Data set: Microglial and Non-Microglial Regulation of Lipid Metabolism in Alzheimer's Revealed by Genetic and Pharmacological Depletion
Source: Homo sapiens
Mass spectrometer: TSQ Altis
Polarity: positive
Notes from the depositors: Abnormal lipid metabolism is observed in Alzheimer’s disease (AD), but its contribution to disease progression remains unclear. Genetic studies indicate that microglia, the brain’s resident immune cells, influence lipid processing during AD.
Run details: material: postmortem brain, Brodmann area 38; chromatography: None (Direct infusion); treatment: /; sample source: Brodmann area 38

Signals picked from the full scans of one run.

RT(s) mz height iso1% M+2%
5 669.9 3.5e5 - -
5 627.1 2.9e5 - -
7 553.1 3.0e5 - -
7 845.1 2.8e5 - -
7 678.4 2.5e5 - -
8 531.1 3.0e5 - -
8 721.2 2.9e5 - -
9 662.2 4.5e5 - -
9 773.4 3.6e5 - -
9 854.3 3.0e5 - -
9 956.3 2.7e5 - -
9 839.9 2.4e5 - -
9 896.4 2.4e5 - -
10 750.2 3.8e5 - -
10 629.2 3.4e5 - -
10 777.9 2.6e5 - -
11 661.1 3.5e5 - -
11 593.1 3.3e5 - -
11 674.0 3.0e5 - -
11 830.3 2.9e5 - -
11 645.8 2.8e5 - -
11 704.0 2.7e5 - -
11 884.3 2.5e5 - -
11 899.5 2.5e5 - -
12 614.3 3.2e5 - -
12 749.0 3.1e5 - -
12 610.8 2.8e5 - -
12 845.9 2.7e5 - -
12 997.6 2.7e5 80 -
12 958.7 2.5e5 - -
13 688.9 3.0e5 - -
13 990.3 2.8e5 - -
13 878.0 2.8e5 - -
13 927.4 2.7e5 - -
13 969.2 2.5e5 - -
14 852.5 4.1e5 - -
14 744.9 3.3e5 - -
14 932.8 2.7e5 - -
15 873.5 5.3e5 - -
15 590.5 5.1e5 - -
